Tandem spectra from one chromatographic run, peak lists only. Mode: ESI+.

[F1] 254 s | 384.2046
89.0595; 14 / 110.0707; 10 / 177.1102; 11 / 202.9522; 9 / 231.1242; 17 / 384.2047; 100

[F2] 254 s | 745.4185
135.0037; 5 / 197.1258; 3 / 745.4192; 100

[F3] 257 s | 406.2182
89.0609; 10 / 406.2169; 100

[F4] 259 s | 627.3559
226.1602; 3 / 238.9920; 2 / 477.9897; 6 / 541.0088; 4 / 542.0062; 10 / 543.0162; 3 / 623.0268; 5 / 624.0341; 90 / 625.0347; 12 / 627.3588; 100

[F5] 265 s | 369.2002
58.9621; 22 / 247.9377; 23 / 353.9568; 33 / 369.1983; 100

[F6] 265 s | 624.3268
393.9715; 2 / 475.9940; 2 / 477.9897; 4 / 540.0063; 11 / 558.0162; 3 / 622.0286; 100

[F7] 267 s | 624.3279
475.9939; 2 / 477.9899; 4 / 540.0067; 11 / 558.0173; 4 / 622.0286; 100

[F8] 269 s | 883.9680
136.0752; 7 / 147.0766; 15 / 173.1281; 20 / 201.1239; 49 / 217.1335; 8 / 244.1295; 100 / 245.1304; 17 / 300.1919; 58 / 301.1950; 9 / 463.2545; 12 / 652.3407; 13 / 652.8452; 9 / 816.4335; 7 / 883.9711; 11

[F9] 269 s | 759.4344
135.0047; 5 / 169.1362; 4 / 622.0287; 4 / 759.4318; 100

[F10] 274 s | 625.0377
393.9711; 3 / 455.9886; 2 / 475.9937; 3 / 477.9894; 4 / 540.0069; 12 / 558.0164; 4 / 622.0287; 100 / 623.0314; 18

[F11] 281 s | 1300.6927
300.1907; 11 / 337.2242; 11 / 365.2202; 32 / 594.3243; 100 / 595.3297; 31 / 596.3409; 7 / 609.3365; 19 / 838.4549; 28 / 839.4552; 11 / 1001.4984; 6 / 1002.5032; 7 / 1071.5991; 7 / 1072.6101; 9 / 1300.6963; 85

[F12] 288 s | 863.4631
130.0507; 3 / 147.0766; 17 / 201.1230; 6 / 227.1021; 4 / 244.1295; 100 / 245.1321; 14 / 281.1259; 5 / 299.1389; 4 / 300.1922; 11 / 337.2235; 9 / 365.2187; 9 / 609.3364; 5 / 655.3403; 4 / 776.4225; 3

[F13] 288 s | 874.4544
147.0755; 25 / 173.1281; 17 / 201.1242; 29 / 217.1384; 6 / 244.1293; 100 / 245.1323; 26 / 300.1927; 34 / 301.1891; 8 / 463.2525; 13 / 643.3411; 9 / 643.8325; 7 / 724.8682; 7 / 725.3557; 6 / 874.4628; 11

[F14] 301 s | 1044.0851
135.0022; 9 / 245.1130; 100 / 246.1200; 10 / 342.1820; 7 / 455.2679; 13 / 583.3234; 27 / 584.3244; 16 / 638.3544; 6 / 682.3880; 7 / 827.4315; 42 / 828.4353; 16 / 829.4430; 7 / 865.4823; 9 / 1032.6121; 14

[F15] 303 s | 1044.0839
245.1139; 100 / 246.1172; 9 / 342.1836; 7 / 355.1611; 6 / 356.1485; 5 / 373.1714; 6 / 455.2642; 9 / 583.3226; 34 / 584.3286; 9 / 638.3484; 6 / 827.4289; 42 / 828.4316; 18 / 1032.6047; 8 / 1033.6106; 5

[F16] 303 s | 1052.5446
227.1017; 39 / 245.1184; 55 / 326.1733; 40 / 491.2523; 100 / 492.2544; 28 / 534.3063; 20 / 735.3681; 70 / 736.3802; 30 / 806.4059; 27 / 818.9638; 17 / 941.0059; 41 / 941.5126; 46 / 942.0112; 34 / 1052.5383; 61

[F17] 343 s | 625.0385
393.9711; 2 / 455.9874; 2 / 477.9897; 5 / 540.0062; 11 / 558.0169; 4 / 622.0289; 100 / 623.0320; 17

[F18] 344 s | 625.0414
393.9720; 2 / 455.9868; 2 / 475.9943; 2 / 477.9896; 5 / 540.0057; 10 / 558.0176; 4 / 622.0288; 100 / 623.0311; 19

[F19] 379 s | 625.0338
393.9710; 3 / 455.9883; 2 / 475.9937; 2 / 477.9900; 4 / 540.0067; 12 / 558.0173; 4 / 622.0292; 100 / 623.0322; 17

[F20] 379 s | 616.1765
331.9523; 15 / 351.9595; 9 / 393.9712; 27 / 413.9763; 15 / 415.9666; 12 / 455.9861; 7 / 475.9949; 27 / 477.9907; 30 / 540.0070; 68 / 557.1655; 33 / 558.0190; 34 / 558.1590; 14 / 614.1795; 7 / 616.1784; 100

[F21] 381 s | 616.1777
351.9567; 5 / 393.9724; 21 / 413.9761; 9 / 415.9709; 8 / 455.9875; 14 / 475.9955; 17 / 477.9855; 21 / 540.0062; 39 / 555.1725; 6 / 557.1674; 46 / 558.0298; 10 / 558.1644; 19 / 614.1825; 9 / 616.1757; 100

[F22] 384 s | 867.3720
437.1937; 3 / 453.1671; 100 / 454.1694; 31 / 455.1688; 10

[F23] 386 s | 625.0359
393.9709; 2 / 455.9886; 2 / 477.9897; 4 / 540.0060; 11 / 558.0164; 3 / 622.0287; 100 / 623.0318; 18

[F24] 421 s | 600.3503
122.0594; 32 / 152.0702; 23 / 170.0828; 14 / 188.0932; 57 / 189.0946; 8 / 206.0997; 9 / 220.0361; 29 / 276.0619; 28 / 339.2905; 21 / 516.3092; 100 / 517.3115; 28 / 518.3137; 11 / 546.3229; 19 / 564.3355; 8

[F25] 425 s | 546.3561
86.0966; 4 / 104.1064; 22 / 125.0010; 6 / 135.0016; 2 / 146.9825; 6 / 184.0731; 100 / 185.0773; 6 / 208.0001; 2 / 339.2912; 5 / 459.2481; 4 / 485.2661; 4 / 486.2639; 3 / 528.3488; 3 / 546.3523; 11

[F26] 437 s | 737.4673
644.0065; 2 / 737.4653; 100

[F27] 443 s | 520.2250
124.0858; 7 / 184.0727; 22 / 200.1325; 4 / 307.1445; 4 / 517.3334; 100 / 518.3399; 37

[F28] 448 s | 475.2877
227.2011; 13 / 475.2869; 100

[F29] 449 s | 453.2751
135.0036; 11 / 227.2007; 33 / 280.2993; 31 / 298.3116; 8 / 450.3514; 8 / 450.7646; 13 / 453.2749; 100

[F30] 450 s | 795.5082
227.1991; 1 / 228.2064; 1 / 795.5082; 100

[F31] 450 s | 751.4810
228.2043; 1 / 751.4816; 100

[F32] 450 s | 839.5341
227.1996; 2 / 228.1997; 1 / 839.5350; 100

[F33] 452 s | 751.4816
227.1985; 2 / 751.4809; 100

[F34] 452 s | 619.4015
289.9456; 1 / 331.9557; 2 / 351.9603; 2 / 393.9713; 4 / 413.9773; 2 / 415.9720; 2 / 455.9867; 3 / 457.9838; 1 / 475.9947; 3 / 477.9898; 7 / 540.0062; 19 / 541.0098; 1 / 558.0164; 6 / 619.4029; 100

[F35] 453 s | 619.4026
289.9433; 3 / 331.9544; 5 / 351.9598; 4 / 393.9714; 9 / 413.9768; 5 / 415.9726; 6 / 455.9885; 7 / 457.9834; 2 / 475.9932; 8 / 477.9890; 14 / 540.0065; 38 / 541.0056; 3 / 558.0157; 13 / 619.4032; 100

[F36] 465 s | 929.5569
893.5762; 12 / 894.5815; 5 / 895.5812; 5 / 929.5582; 100

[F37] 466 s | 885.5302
849.5456; 22 / 850.5481; 12 / 851.5610; 5 / 883.5687; 3 / 885.5308; 100

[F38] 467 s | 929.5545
893.5795; 7 / 894.5739; 6 / 929.5562; 100

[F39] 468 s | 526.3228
135.0032; 3 / 181.0815; 3 / 227.2016; 17 / 228.2061; 4 / 526.3224; 100

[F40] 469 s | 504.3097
103.0757; 1 / 135.0033; 2 / 227.2009; 19 / 228.2045; 3 / 504.3085; 100

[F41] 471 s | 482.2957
81.0691; 1 / 103.0788; 2 / 181.0827; 2 / 184.0742; 1 / 227.2010; 14 / 228.2054; 3 / 479.2848; 2 / 482.2953; 100

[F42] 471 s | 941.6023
227.2034; 7 / 228.2050; 2 / 937.6269; 2 / 941.6016; 100

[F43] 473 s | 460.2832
103.0742; 3 / 227.1996; 19 / 228.2120; 3 / 251.0812; 3 / 310.3116; 3 / 457.2658; 3 / 457.7852; 3 / 460.2819; 100

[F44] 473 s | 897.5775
227.2001; 4 / 228.2038; 2 / 893.6097; 1 / 894.6273; 1 / 895.5886; 1 / 897.5770; 100

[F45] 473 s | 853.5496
227.2005; 2 / 228.2004; 1 / 853.5487; 100

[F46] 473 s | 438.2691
227.2011; 17 / 228.2075; 7 / 251.1264; 5 / 435.2585; 7 / 435.7687; 4 / 438.2680; 100

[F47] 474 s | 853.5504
227.2027; 2 / 228.2038; 1 / 850.5558; 1 / 853.5493; 100

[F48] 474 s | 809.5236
184.0737; 2 / 227.2007; 1 / 228.2040; 1 / 809.5226; 100

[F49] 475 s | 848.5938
227.1992; 100 / 228.2067; 13 / 848.5982; 19

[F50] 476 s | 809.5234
184.0739; 5 / 227.2013; 1 / 228.2030; 1 / 809.5228; 100

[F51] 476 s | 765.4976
227.2016; 1 / 765.4970; 100

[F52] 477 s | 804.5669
103.0746; 27 / 184.0756; 42 / 227.2009; 100 / 228.2073; 33

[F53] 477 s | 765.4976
184.0747; 1 / 227.2002; 1 / 765.4971; 100

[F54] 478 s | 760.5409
103.0762; 10 / 184.0738; 100 / 227.1998; 60 / 228.2064; 9 / 256.8228; 7 / 758.5625; 7 / 760.5403; 7

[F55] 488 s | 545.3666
135.0017; 3 / 215.1278; 2 / 283.2622; 3 / 545.3657; 100

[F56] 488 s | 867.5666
256.2311; 2 / 867.5660; 100

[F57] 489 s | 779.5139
135.0007; 1 / 255.2337; 1 / 256.2372; 1 / 779.5132; 100

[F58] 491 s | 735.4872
184.0724; 1 / 735.4871; 100

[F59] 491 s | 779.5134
256.2379; 4 / 605.5544; 4 / 779.5113; 100

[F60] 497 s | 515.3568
515.2640; 3 / 515.3549; 100

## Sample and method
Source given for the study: food metagenome
Instrument: maXis
Study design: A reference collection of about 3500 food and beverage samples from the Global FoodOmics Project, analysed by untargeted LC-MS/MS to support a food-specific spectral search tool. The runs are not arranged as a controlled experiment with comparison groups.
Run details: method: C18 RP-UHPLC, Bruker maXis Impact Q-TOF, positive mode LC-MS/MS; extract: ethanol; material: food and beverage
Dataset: Global Foodomics dataset 3500
MassIVE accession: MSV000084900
